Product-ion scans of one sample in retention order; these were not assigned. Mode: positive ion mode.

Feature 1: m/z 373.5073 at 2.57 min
84.088 -- 220 / 102.059 -- 120 / 110.076 -- 999 / 129.107 -- 359 / 130.093 -- 110 / 132.080 -- 106 / 132.105 -- 111 / 136.081 -- 359 /
147.115 -- 380 / 159.095 -- 224 / 167.095 -- 93 / 172.079 -- 93 / 174.093 -- 124 / 175.118 -- 110 / 183.112 -- 179 / 185.094 -- 103 /
195.085 -- 115 / 197.072 -- 93 / 197.128 -- 117 / 203.104 -- 117 / 204.134 -- 140 / 206.124 -- 96 / 207.086 -- 232 / 218.146 -- 91 /
227.084 -- 93 / 227.140 -- 100 / 235.082 -- 198 / 240.135 -- 189 / 244.163 -- 195 / 252.108 -- 436 / 276.156 -- 138 / 291.119 -- 126 /
292.119 -- 202 / 294.148 -- 117 / 309.132 -- 350 / 371.208 -- 117

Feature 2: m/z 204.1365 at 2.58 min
84.087 -- 273 / 91.058 -- 65 / 93.071 -- 48 / 103.059 -- 401 / 105.049 -- 53 / 115.060 -- 132 / 117.062 -- 114 / 118.068 -- 452 /
119.072 -- 129 / 120.058 -- 46 / 120.085 -- 371 / 130.067 -- 65 / 130.085 -- 77 / 131.077 -- 47 / 131.096 -- 55 / 132.083 -- 211 /
142.070 -- 49 / 143.075 -- 259 / 144.048 -- 42 / 144.080 -- 180 / 145.090 -- 42 / 146.027 -- 49 / 146.062 -- 999 / 149.020 -- 46 /
149.109 -- 66 / 158.057 -- 88 / 159.093 -- 100 / 160.097 -- 58 / 164.075 -- 44 / 169.057 -- 42 / 170.059 -- 74 / 173.001 -- 40 /
174.990 -- 45 / 188.075 -- 95 / 188.127 -- 43 / 190.117 -- 50

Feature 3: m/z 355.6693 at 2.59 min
84.086 -- 139 / 86.102 -- 113 / 102.059 -- 131 / 110.078 -- 198 / 119.052 -- 63 / 120.084 -- 137 / 129.105 -- 200 / 130.088 -- 96 /
136.078 -- 999 / 137.083 -- 106 / 141.105 -- 74 / 142.094 -- 78 / 147.116 -- 140 / 155.085 -- 73 / 156.081 -- 87 / 175.117 -- 92 /
181.102 -- 101 / 183.152 -- 67 / 186.130 -- 65 / 187.072 -- 61 / 187.110 -- 259 / 193.098 -- 444 / 194.095 -- 105 / 199.112 -- 103 /
209.123 -- 53 / 213.123 -- 52 / 215.101 -- 57 / 221.090 -- 55 / 223.106 -- 52 / 235.111 -- 54 / 240.132 -- 102 / 241.118 -- 54 /
249.124 -- 55 / 258.144 -- 164 / 259.152 -- 60 / 276.155 -- 136

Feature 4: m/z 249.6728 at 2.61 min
84.089 -- 23 / 86.101 -- 393 / 87.104 -- 57 / 98.066 -- 20 / 100.080 -- 22 / 110.077 -- 29 / 112.092 -- 89 / 114.107 -- 48 /
115.091 -- 84 / 116.075 -- 185 / 120.086 -- 46 / 130.100 -- 159 / 140.084 -- 117 / 146.100 -- 43 / 156.083 -- 24 / 157.112 -- 30 /
158.095 -- 343 / 159.095 -- 31 / 167.117 -- 23 / 175.121 -- 999 / 176.123 -- 93 / 185.103 -- 69 / 194.130 -- 23 / 195.112 -- 73 /
197.106 -- 23 / 199.181 -- 57 / 212.141 -- 50 / 213.121 -- 25 / 230.150 -- 23

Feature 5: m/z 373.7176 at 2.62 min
84.086 -- 322 / 86.102 -- 636 / 110.076 -- 309 / 120.085 -- 287 / 129.069 -- 215 / 129.106 -- 551 / 130.053 -- 382 / 130.088 -- 389 /
131.082 -- 170 / 136.080 -- 477 / 145.062 -- 286 / 147.079 -- 375 / 147.114 -- 378 / 158.094 -- 217 / 159.080 -- 205 / 173.131 -- 396 /
175.121 -- 558 / 182.047 -- 178 / 182.096 -- 169 / 183.111 -- 188 / 185.165 -- 271 / 187.106 -- 185 / 197.129 -- 235 / 198.086 -- 201 /
199.181 -- 999 / 200.145 -- 194 / 201.125 -- 173 / 213.088 -- 186 / 215.139 -- 262 / 218.152 -- 286 / 230.155 -- 180 / 244.164 -- 226 /
248.162 -- 238 / 261.142 -- 190 / 268.140 -- 248 / 269.120 -- 170

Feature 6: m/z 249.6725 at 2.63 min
86.102 -- 352 / 98.063 -- 46 / 103.058 -- 21 / 110.076 -- 72 / 112.091 -- 72 / 114.107 -- 27 / 115.090 -- 45 / 116.075 -- 212 /
117.077 -- 47 / 130.074 -- 22 / 130.102 -- 153 / 140.084 -- 121 / 143.082 -- 26 / 144.068 -- 32 / 157.108 -- 21 / 158.095 -- 231 /
175.120 -- 999 / 176.125 -- 67 / 185.071 -- 29 / 185.106 -- 57 / 195.114 -- 69 / 199.182 -- 30 / 212.134 -- 27 / 213.126 -- 27 /
230.149 -- 21

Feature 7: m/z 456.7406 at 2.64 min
84.086 -- 81 / 86.102 -- 79 / 102.057 -- 81 / 110.075 -- 571 / 129.106 -- 277 / 130.089 -- 313 / 138.065 -- 93 / 147.114 -- 333 /
164.122 -- 100 / 166.064 -- 477 / 178.136 -- 78 / 187.109 -- 79 / 200.140 -- 86 / 209.139 -- 282 / 213.123 -- 84 / 217.083 -- 93 /
220.108 -- 398 / 221.109 -- 69 / 223.154 -- 268 / 226.118 -- 83 / 237.134 -- 999 / 238.138 -- 159 / 240.137 -- 114 / 244.131 -- 73 /
251.149 -- 323 / 258.145 -- 185 / 276.153 -- 134 / 288.118 -- 108 / 312.151 -- 72 / 316.123 -- 74 / 330.168 -- 122 / 347.195 -- 222 /
350.218 -- 152 / 401.198 -- 114 / 407.206 -- 135 / 456.740 -- 102

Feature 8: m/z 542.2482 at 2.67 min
86.100 -- 68 / 115.095 -- 53 / 129.108 -- 126 / 130.089 -- 55 / 136.077 -- 71 / 147.078 -- 58 / 147.116 -- 154 / 175.122 -- 62 /
178.085 -- 80 / 186.092 -- 50 / 201.090 -- 52 / 203.103 -- 202 / 209.102 -- 80 / 213.088 -- 82 / 215.093 -- 51 / 223.108 -- 999 /
224.110 -- 133 / 228.131 -- 75 / 234.140 -- 73 / 235.145 -- 84 / 239.138 -- 57 / 242.113 -- 50 / 245.114 -- 84 / 251.101 -- 264 /
252.097 -- 52 / 254.110 -- 53 / 302.094 -- 79 / 316.190 -- 51 / 344.197 -- 66 / 350.171 -- 80 / 454.180 -- 59 / 480.473 -- 73 /
507.485 -- 55 / 514.196 -- 56 / 540.267 -- 60 / 542.254 -- 52

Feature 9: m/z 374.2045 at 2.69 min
84.085 -- 461 / 86.101 -- 593 / 102.059 -- 136 / 104.057 -- 312 / 110.075 -- 186 / 120.086 -- 112 / 129.105 -- 765 / 130.090 -- 542 /
136.079 -- 212 / 139.089 -- 207 / 141.104 -- 187 / 147.115 -- 786 / 157.099 -- 508 / 157.135 -- 744 / 161.093 -- 124 / 167.083 -- 704 /
171.080 -- 195 / 173.130 -- 432 / 175.119 -- 159 / 183.114 -- 118 / 185.095 -- 266 / 185.127 -- 125 / 185.164 -- 115 / 189.088 -- 185 /
197.131 -- 113 / 201.122 -- 140 / 205.103 -- 213 / 233.095 -- 130 / 233.128 -- 142 / 250.118 -- 128 / 268.129 -- 999 / 269.125 -- 129 /
278.152 -- 558 / 279.147 -- 110 / 282.149 -- 120 / 286.140 -- 500

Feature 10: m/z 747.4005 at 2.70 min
126.059 -- 132 / 138.055 -- 110 / 139.088 -- 80 / 185.130 -- 107 / 186.085 -- 175 / 187.115 -- 99 / 192.075 -- 82 / 204.094 -- 82 /
213.086 -- 121 / 225.127 -- 110 / 243.134 -- 104 / 244.094 -- 86 / 245.115 -- 81 / 250.116 -- 83 / 251.095 -- 86 / 268.127 -- 247 /
269.115 -- 82 / 278.154 -- 89 / 286.138 -- 174 / 303.094 -- 112 / 303.139 -- 100 / 317.109 -- 94 / 341.131 -- 84 / 341.183 -- 116 /
379.203 -- 154 / 453.140 -- 93 / 473.213 -- 100 / 486.263 -- 91 / 563.284 -- 586 / 564.284 -- 86 / 582.244 -- 88 / 600.301 -- 96 /
601.290 -- 94 / 676.310 -- 80 / 745.402 -- 138 / 747.408 -- 999

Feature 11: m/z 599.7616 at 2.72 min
136.078 -- 999 / 137.082 -- 45 / 156.075 -- 28 / 175.074 -- 92 / 176.074 -- 29 / 185.056 -- 27 / 203.067 -- 137 / 223.112 -- 63 /
234.145 -- 83 / 235.147 -- 240 / 244.164 -- 29 / 251.101 -- 28 / 263.137 -- 123 / 264.142 -- 27 / 302.096 -- 38 / 320.122 -- 94 /
321.121 -- 42 / 338.133 -- 31 / 345.174 -- 36 / 348.117 -- 587 / 349.120 -- 136 / 362.206 -- 50 / 366.128 -- 439 / 367.132 -- 129 /
368.136 -- 27 / 373.132 -- 35 / 433.241 -- 65 / 437.205 -- 36 / 465.198 -- 156 / 466.197 -- 26 / 501.186 -- 33 / 562.276 -- 45 /
588.232 -- 29 / 591.256 -- 28 / 596.281 -- 27 / 597.276 -- 41

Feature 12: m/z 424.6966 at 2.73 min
102.060 -- 165 / 110.081 -- 111 / 120.085 -- 999 / 121.088 -- 87 / 129.106 -- 310 / 130.054 -- 120 / 130.088 -- 171 / 136.078 -- 305 /
141.069 -- 91 / 143.120 -- 96 / 147.114 -- 191 / 158.095 -- 89 / 175.121 -- 359 / 187.074 -- 102 / 187.107 -- 109 / 189.094 -- 86 /
191.118 -- 149 / 200.128 -- 225 / 204.135 -- 132 / 209.134 -- 96 / 212.102 -- 93 / 213.120 -- 109 / 215.146 -- 103 / 219.113 -- 126 /
226.125 -- 87 / 230.140 -- 122 / 242.108 -- 93 / 244.163 -- 177 / 249.164 -- 98 / 253.133 -- 118 / 255.144 -- 161 / 277.123 -- 171 /
343.211 -- 139 / 373.181 -- 92 / 375.206 -- 136 / 423.172 -- 92

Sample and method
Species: Mus musculus
Acquired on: maXis 4G
Extract: methanol-water (7:3)
Treatment: PLT bile acid gavage
Material: caecum
Title: Bile acids gavage experiment
